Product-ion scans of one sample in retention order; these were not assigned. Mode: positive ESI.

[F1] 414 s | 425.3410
**strong (> 20 %)** 425.3406 217.1949 203.1791 191.1793 189.1635 175.1479 169.1584 161.1322 149.1323 147.1167 141.1272 135.1167 133.1011 123.1169 121.1012 119.0856 109.1014 107.0857

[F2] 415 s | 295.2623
**strong (> 20 %)** 263.2364 245.2258 189.1637 175.1478 163.1478 161.1322 151.1116 149.1323 147.1165 135.1167 133.1010 123.1168 121.1012 119.0856 111.1171 109.1014 107.0857 105.0701

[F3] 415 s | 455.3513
**strong (> 20 %)** 437.3405 183.1014 149.1322 121.1012 109.1013
**medium (5–20 %)** 419.3306 395.3307 325.2876 257.1883 255.2108 231.2102 191.1426 147.1165 135.1166 133.1009 123.1168 119.0855 107.0857

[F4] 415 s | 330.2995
**strong (> 20 %)** 263.2365 245.2259 175.1479 173.1170 163.1480 161.1322 155.1064 149.1324 147.1166 139.1116 135.1167 133.1011 123.1169 121.1012 119.0856 111.1170 109.1014 107.0859

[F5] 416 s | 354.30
**strong (> 20 %)** 354.2996 312.2890 263.2365 245.2260
**medium (5–20 %)** 322.2734 280.2629 186.1485 163.1478 161.1322 154.1223 149.1324 147.1166 142.1589 137.0959 133.1011 123.1168 121.1012 109.1014

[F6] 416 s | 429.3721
**strong (> 20 %)** 411.3632 393.3512 383.3675 253.1946 161.1324 159.1166 157.1010 149.1322 147.1166 145.1009 135.1168 133.1011 123.1169 121.1012 111.1170 109.1014 107.0857 105.0701

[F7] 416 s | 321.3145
**strong (> 20 %)** 321.3145 303.3040 163.1479 149.1323 135.1166 123.1168 121.1012 111.1170 109.1014 107.0858
**medium (5–20 %)** 221.2254 205.1943 191.1792 177.1631 151.1480 137.1323 125.1329 111.0806

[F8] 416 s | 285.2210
**strong (> 20 %)** 285.2205 267.2101 129.0698
**medium (5–20 %)** 241.1947 215.1431 201.1633 201.1269 197.1321 183.1165 173.0959 171.1163 169.1009 157.1009 155.0854 145.1010 143.0855 141.0697 131.0854

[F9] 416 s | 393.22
**strong (> 20 %)** 347.1871 329.1766 327.1609 309.1505
**medium (5–20 %)** 311.1656 307.1348
**weak (≤ 5 %)** 365.1972 325.1453

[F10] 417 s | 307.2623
**strong (> 20 %)** 307.2664 289.2519 271.2415 247.2418 181.1219 177.1272 163.1115 159.1166 149.1324 149.0959 145.1010 135.1167 133.1013 131.0854 123.1169 121.1012 109.1014 107.0857

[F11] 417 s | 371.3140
**strong (> 20 %)** 353.3048 279.2675 261.2571 149.1324 135.1166 123.1168 121.1012 109.1014 107.0858
**medium (5–20 %)** 285.0089 205.1945 177.1637 163.1480 139.1115 137.1324 125.0961 111.1170 111.0806

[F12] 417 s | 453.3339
**strong (> 20 %)** 453.3369 435.3263 357.2416 263.1635 217.1947 203.1791 177.1632 163.1477 161.1323 147.1166 135.1166 133.1011 123.1168 121.1012 119.0855 109.1013 107.0858
**medium (5–20 %)** 191.1791

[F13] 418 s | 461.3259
**strong (> 20 %)** 443.3097 415.3198 401.3033 397.3053 383.2931 285.1842 261.1476 257.1525 243.1369 215.1060 189.0903 135.1167 133.1013 123.1171 121.1014 111.1169 109.1015 107.0857

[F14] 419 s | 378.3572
**strong (> 20 %)** 355.1924 337.1819 335.1660 151.0962 133.0858
**medium (5–20 %)** 353.1762 333.1504 314.2075
**weak (≤ 5 %)** 332.2170 107.0705

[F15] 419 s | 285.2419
**strong (> 20 %)** 285.2437 229.2152 109.1014
**medium (5–20 %)** 211.2053 137.1326 123.1168 111.1168 103.0760
**weak (≤ 5 %)** 267.2121 201.1647 191.1810 183.1157 159.1161 145.1017 135.1171 131.0855 129.0702 121.1018

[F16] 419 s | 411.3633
**strong (> 20 %)** 411.3622 393.3531 253.1951 213.1636 201.1632 161.1319 159.1165 157.1010 149.1324 147.1167 145.1010 137.1323 135.1165 133.1008 123.1169 121.1013 109.1014 107.0858

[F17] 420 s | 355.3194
**strong (> 20 %)** 137.1323 135.1167 123.1169 121.1013 111.1170 109.1014
**medium (5–20 %)** 319.2995 301.2881 211.2060 163.1476 161.1322 153.1266 151.1477 149.1326 147.1166 133.1009 127.1117 125.1325

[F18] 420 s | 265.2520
**strong (> 20 %)** 265.2520 247.2415 163.1478 149.1323 135.1167 123.1169 121.1012 111.1170 109.1014 107.0858
**medium (5–20 %)** 191.1791 177.1634 165.1635 151.1479 139.1114 137.1323 125.1325 111.0806

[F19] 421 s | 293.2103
**strong (> 20 %)** 293.2106 151.1115
**medium (5–20 %)** 275.2000 223.1326 177.1269 165.1271 163.1114 159.1164 149.0959 145.1012 135.1165 133.1010 131.0856 123.0803 121.1012 119.0855 109.1015 107.0859

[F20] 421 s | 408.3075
**strong (> 20 %)** 339.2201 250.1773 206.1515 178.1198 164.1043 150.0886
**medium (5–20 %)** 408.3073 321.2088 266.1721 248.1616 221.1748 192.1355 165.0176 136.0730 122.0571 109.1015 108.0424
**weak (≤ 5 %)** 357.2305

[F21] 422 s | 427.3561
**strong (> 20 %)** 427.3608 409.3473 217.1946 203.1790 191.1792 175.1478 163.1478 161.1321 153.0907 149.1322 147.1164 137.1322 135.1167 133.1010 123.1168 121.1012 109.1013 107.0858

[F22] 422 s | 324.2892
**strong (> 20 %)** 265.2520 247.2415 191.1791 181.1584 177.1635 167.1427 163.1478 153.1271 149.1323 139.1115 135.1167 125.0960 123.1168 121.1012 111.1170 111.0806 109.1014 107.0858

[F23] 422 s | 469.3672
**strong (> 20 %)** 409.3455 391.3354 241.1946 213.1633 137.1323 123.1169 109.1014
**medium (5–20 %)** 267.2104 253.1945 211.1482 199.1480 187.1481 185.1322 171.1165 149.1325 135.1167 121.1013 107.0858

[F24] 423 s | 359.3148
**strong (> 20 %)** 341.3046 137.1324 123.1168 111.1171 109.1014
**medium (5–20 %)** 285.2776 149.1324
**weak (≤ 5 %)** 125.1321

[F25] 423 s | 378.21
**strong (> 20 %)** 355.1924 337.1817 335.1661
**medium (5–20 %)** 353.1768 333.1502
**weak (≤ 5 %)** 257.0832 151.0962 133.0858

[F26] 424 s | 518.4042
**strong (> 20 %)** 483.3672 313.2730 245.1379 227.1273 189.1118 125.0961
**medium (5–20 %)** 239.2366 171.1012 109.1013 107.0857
**weak (≤ 5 %)** 257.2469 153.0909 135.0800 123.1170

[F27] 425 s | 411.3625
**strong (> 20 %)** 411.3658 393.3523 175.1115 161.1320 161.0959 159.1165 157.1008 145.1008 135.1166 133.1010 121.1012 109.1015 107.0858
**medium (5–20 %)** 163.1479 149.1324 147.1168 123.1168 119.0855

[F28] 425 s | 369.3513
**strong (> 20 %)** 369.3508 243.2104 215.1790 189.1635 175.1479 161.1322 149.1323 147.1166 135.1167 133.1011 123.1168 121.1012 109.1014 107.0857
**medium (5–20 %)** 259.2415 203.1790 119.0855 105.0701

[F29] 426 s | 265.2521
**strong (> 20 %)** 265.2520 247.2415 163.1476 149.1323 135.1167 123.1169 121.1012 111.1170 109.1014 107.0857
**medium (5–20 %)** 191.1787 177.1639 165.1639 151.1477 137.1321 125.1326 125.0960 111.0805

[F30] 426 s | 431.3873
**strong (> 20 %)** 413.3777 395.3670 159.1166
**medium (5–20 %)** 255.2101 241.1946 213.1635 201.1635 187.1477 173.1322 161.1321 149.1323 147.1165 145.1010 135.1166 133.1011 123.1168 109.1013 105.0701

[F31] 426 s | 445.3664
**strong (> 20 %)** 427.3569 409.3455 269.1901 191.1061 161.1322 159.1166 149.1322 147.1166 145.1011 135.1167 133.1011 131.0856 123.1169 121.1012 119.0857 111.1170 109.1013 107.0857

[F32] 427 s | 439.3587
**strong (> 20 %)** 439.3605 421.3465 235.1689 191.1790 175.1478 173.1321 159.1166 149.1324 147.1166 137.1323 135.1166 133.1011 123.1169 121.1012 119.0856 109.1014 107.0857
**medium (5–20 %)** 219.1739

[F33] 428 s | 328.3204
**strong (> 20 %)** 328.3198 310.3094 275.2729 163.1479 149.1322 139.1116 135.1167 128.1070 125.1325 125.0961 123.1169 121.1012 114.0914 111.1170 111.0807 109.1013 107.0858 100.0760

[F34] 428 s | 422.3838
**strong (> 20 %)** 195.1229 133.0858
**medium (5–20 %)** 387.3246 177.1120 151.0965
**weak (≤ 5 %)** 159.1159 111.1173 109.1015 107.0858 107.0704

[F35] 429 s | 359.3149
**strong (> 20 %)** 341.3044 285.2780 137.1324 123.1169 111.1169 109.1014
**medium (5–20 %)** 135.1169
**weak (≤ 5 %)** 277.8504 140.0007 133.1011 125.1324 103.0764

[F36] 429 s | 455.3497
**strong (> 20 %)** 455.3497 437.3405 395.3305 377.3197 227.1791 217.1584 215.1427 203.1792 191.1791 189.1636 187.1478 161.1321 147.1166 137.1323 123.1169 121.1012 109.1013 107.0858

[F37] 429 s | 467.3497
**strong (> 20 %)** 467.3493 407.3307 269.2259 201.1635 189.1635 187.1479 175.1479 173.1323 151.1115 123.1168 121.1013 109.1014
**medium (5–20 %)** 215.1790 199.1480 159.1165 145.1010 133.1012 119.0856

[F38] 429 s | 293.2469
**strong (> 20 %)** 261.2217 243.2098 173.1327 151.1116 137.1324 135.1168 133.1012 123.1169 121.1012 109.1014 107.0858
**medium (5–20 %)** 293.2479 163.1479 163.1115 159.1167 149.1320 147.1166 145.1010

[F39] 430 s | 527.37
**strong (> 20 %)** 269.2259 201.1635 189.1635 187.1479 175.1479 173.1323 151.1115 123.1169 109.1014
**medium (5–20 %)** 407.3299 389.3202 219.1738 215.1791 199.1478 159.1164 133.1010 121.1012 119.0857

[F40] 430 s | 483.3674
**strong (> 20 %)** 483.3729 189.1120 125.0961 109.1014
**medium (5–20 %)** 227.1273 171.1012 153.0910 143.1067 135.0804 123.1170 107.0858
**weak (≤ 5 %)** 465.3340 447.3461 239.2362 111.0807

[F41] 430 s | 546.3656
**strong (> 20 %)** 239.1484 133.0858
**medium (5–20 %)** 449.3845 195.1229 177.1121 151.0962
**weak (≤ 5 %)** 299.2942 251.0550 227.1274 111.1172

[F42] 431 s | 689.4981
**strong (> 20 %)** 689.4965
**medium (5–20 %)** 409.2553 391.2453 353.2291 335.2194
**weak (≤ 5 %)** 393.2591 355.2869 351.2133 337.2751 337.2346 269.2255 184.0735 133.0854 109.1014

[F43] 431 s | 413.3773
**strong (> 20 %)** 395.3679 255.2100 201.1637 161.1322 159.1166 133.1009 109.1014
**medium (5–20 %)** 213.1635 187.1477 173.1324 149.1324 147.1167 145.1012 135.1167 123.1167 121.1015 107.0858 105.0701

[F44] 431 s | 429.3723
**strong (> 20 %)** 429.3759 411.3624 393.3511 253.1944 175.1118 173.1321 161.1321 159.1167 157.1007 149.1322 147.1167 145.1009 135.1167 133.1013 123.1171 121.1012 109.1014 107.0858

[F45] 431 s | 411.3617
**strong (> 20 %)** 411.3622 393.3510 253.1943 173.1323 161.1321 159.1167 157.1012 147.1166 145.1008 135.1168 133.1013 109.1013
**medium (5–20 %)** 171.1163 149.1325 123.1168 121.1013 119.0856 107.0857

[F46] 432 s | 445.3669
**strong (> 20 %)** 445.3676 427.3561 409.3454 391.3348 287.1998 273.1844 269.1894 255.1736 251.1790 173.1322 159.1165 147.1165 145.1009 123.1168 121.1012 111.1170 109.1013 107.0857

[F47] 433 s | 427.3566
**strong (> 20 %)** 427.3581 409.3448 205.1947 121.1011 109.1014
**medium (5–20 %)** 269.1891 203.1796 191.1789 189.1635 173.0958 163.1479 149.1325 147.1167 137.1323 135.1166 133.1012 123.1168 107.0857

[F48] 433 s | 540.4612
**strong (> 20 %)** 540.4650 522.4505 174.1124 156.1017 138.0912 126.0914
**medium (5–20 %)** 504.4402 139.0752 121.0650 120.0810 111.0808 110.0969
**weak (≤ 5 %)** 108.0808

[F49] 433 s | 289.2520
**strong (> 20 %)** 289.2511 271.2405 215.1793 191.1791 175.1477 163.1480 149.1324 135.1166 123.1172 121.1008 109.1014 107.0858
**medium (5–20 %)** 201.1635 173.1320 161.1321 137.1323 133.1011 119.0856

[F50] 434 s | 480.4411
**strong (> 20 %)** 298.2736 280.2629 262.2523
**medium (5–20 %)** 462.4300 268.2629 263.2363 200.2005 133.0859 109.1013
**weak (≤ 5 %)** 252.2679 252.2319 238.2523 224.2009 123.1168 121.1014 109.0651

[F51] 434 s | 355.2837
**strong (> 20 %)** 265.2522 247.2416 149.1323 135.1167 121.1012 109.1014 107.0858
**medium (5–20 %)** 308.8994 191.1788 177.1632 165.1636 163.1479 151.1481 139.1118 137.1322 123.1169 111.1170 111.0806

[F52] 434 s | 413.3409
**strong (> 20 %)** 275.2729 177.1635 163.1479 149.1323 135.1167 121.1012 109.1014
**medium (5–20 %)** 413.3358 395.3694 213.1632 191.1791 161.1324 159.1167 137.1324 133.1010 123.1169 111.1169 107.0858

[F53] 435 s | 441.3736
**strong (> 20 %)** 423.3628 201.1636 189.1634 173.1320 163.1483 161.1324 159.1164 149.1323 147.1166 137.1323 135.1167 133.1012 123.1170 121.1013 119.0857 109.1014 107.0858 105.0698

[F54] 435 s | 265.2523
**strong (> 20 %)** 265.2522 247.2413 177.1640 163.1480 149.1323 135.1167 123.1169 121.1012 111.1171 109.1014 107.0858
**medium (5–20 %)** 191.1793 177.0903 165.1636 151.1482 149.0232 137.1324 111.0807

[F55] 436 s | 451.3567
**strong (> 20 %)** 391.3351 241.1946 215.1790 203.1791 201.1635 189.1635 187.1479 177.1635 175.1479 147.1165 137.1323 135.1167 123.1168 121.1012 109.1014 107.0857
**medium (5–20 %)** 161.1322 149.1323

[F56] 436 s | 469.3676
**strong (> 20 %)** 391.3351 203.1792 201.1635 189.1635 187.1479 175.1479 153.1271 147.1167 135.1167 133.1011 121.1012 119.0856 109.1014 107.0858
**medium (5–20 %)** 215.1789 191.1791 177.1635 161.1322

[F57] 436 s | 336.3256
**strong (> 20 %)** 319.2985 301.2876 149.1325 147.1167 137.1319 135.1165 133.1011 123.1170 121.1013 114.0913 111.1170 111.0807 109.1014
**medium (5–20 %)** 175.1488 151.1483 142.1222 119.0852 100.0759

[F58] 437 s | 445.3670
**strong (> 20 %)** 445.3633 427.3553 409.3452 391.3353 381.3520 287.2000 269.1888 199.1476 173.0958 159.1166 147.1168 135.1167 133.1014 123.1170 121.1013 109.1014 107.0857 105.0698

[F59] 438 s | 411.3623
**strong (> 20 %)** 411.3623 393.3517 253.1940 213.1631 201.1636 199.1483 173.1320 161.1322 159.1168 157.1010 147.1167 145.1012 135.1168 133.1012 123.1168 121.1012 109.1015 107.0858

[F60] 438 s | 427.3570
**strong (> 20 %)** 427.3568 409.3453 381.3513 205.1948 161.1320 159.1165 149.1322 147.1167 145.1010 135.1169 133.1013 123.1169 121.1013 109.1014 107.0859
**medium (5–20 %)** 201.1637 187.1479 119.0857

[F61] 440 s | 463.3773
**strong (> 20 %)** 427.3565 409.3464 399.3616 381.3511 241.1946 159.1167
**medium (5–20 %)** 245.1524 227.1788 201.1629 199.1479 173.1320 161.1321 147.1167 145.1010 135.1164 123.1172 109.1014 107.0859

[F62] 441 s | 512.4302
**strong (> 20 %)** 512.4341 494.4205 174.1123 156.1018 154.0859 138.0912 126.0916
**medium (5–20 %)** 476.4073 142.0864 139.0754 121.0648 120.0809 110.0967
**weak (≤ 5 %)** 471.3439 109.1016

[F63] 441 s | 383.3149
**strong (> 20 %)** 383.3158 183.1741 127.1117 109.1014
**medium (5–20 %)** 165.1633 155.1429 137.1324 123.1168
**weak (≤ 5 %)** 161.1321 147.1163

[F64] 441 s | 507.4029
**strong (> 20 %)** 335.2579 261.2206 243.2102 229.1795 155.1428 121.1012
**medium (5–20 %)** 317.2475 173.1325 163.1480 159.1170 149.1325 147.1167 137.1324 135.1169 133.1010 131.0854 109.1016 107.0858

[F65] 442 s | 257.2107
**strong (> 20 %)** 257.2106 201.1846 109.1014
**medium (5–20 %)** 183.1742 123.1169 117.0913 103.0756
**weak (≤ 5 %)** 219.1953 165.1636 163.1478 131.1064

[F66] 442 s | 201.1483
**strong (> 20 %)** 201.1483 145.1222 127.1118 109.1014
**medium (5–20 %)** 103.0757

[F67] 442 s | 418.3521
**strong (> 20 %)** 383.3147 257.2105 201.1482 183.1740 127.1117 109.1013
**medium (5–20 %)** 229.1793 201.1840 145.1220
**weak (≤ 5 %)** 155.1429 123.1169

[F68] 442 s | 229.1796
**strong (> 20 %)** 229.1793 173.1534 155.1429
**medium (5–20 %)** 137.1324 103.0756
**weak (≤ 5 %)** 191.1637 117.0913 109.1013

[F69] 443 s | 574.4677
**strong (> 20 %)** 556.4566 538.4466 257.0279 190.1066 172.0967 154.0860 142.0859 137.0595 136.0751
**medium (5–20 %)** 520.4304 258.0320 155.0698 133.0858 124.0752 111.0804 108.0810
**weak (≤ 5 %)** 384.3832 126.0915

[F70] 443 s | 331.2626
**strong (> 20 %)** 331.2625 203.1790 145.1010 133.1010 131.0855 119.0856 105.0701
**medium (5–20 %)** 215.1790 189.1634 183.1165 175.1480 169.1009 161.1323 147.1167 129.0698 121.1013 117.0700 109.1013

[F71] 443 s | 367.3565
**strong (> 20 %)** 331.3340 177.1635 163.1479 153.1270 149.1322 139.1116 135.1166 125.0961 123.1170 121.1012 111.1171 111.0807 109.1014 107.0857
**medium (5–20 %)** 219.2103 205.1951 191.1792 167.1425

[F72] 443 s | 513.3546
**strong (> 20 %)** 339.2281 297.2185 123.0417
**medium (5–20 %)** 271.2032 211.0944 167.0678 165.0886 156.1012 153.0521 138.0909
**weak (≤ 5 %)** 495.4200 311.2330 235.1300 217.1200 139.0942 109.1018

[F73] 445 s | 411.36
**strong (> 20 %)** 411.3622 393.3517 161.1326 159.1168 157.1009 147.1168 135.1168 109.1014
**medium (5–20 %)** 291.1237 175.1116 163.1479 145.1011 133.1008 123.1166 121.1011 119.0855 109.0651 107.0857

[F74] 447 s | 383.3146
**strong (> 20 %)** 383.3174 183.1742 127.1116 109.1014
**medium (5–20 %)** 189.1638 175.1473 161.1324 149.1326 147.1165 137.1326 135.1167 133.1013 123.1170 121.1014 119.0859 111.1170 107.0857
**weak (≤ 5 %)** 191.1792

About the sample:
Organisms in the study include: Homo sapiens, Felis catus
MS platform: qExactive
Run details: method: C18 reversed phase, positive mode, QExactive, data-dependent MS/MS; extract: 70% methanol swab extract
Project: Fermentation Festival Samples GNPS
Tags: Fermentation
Repository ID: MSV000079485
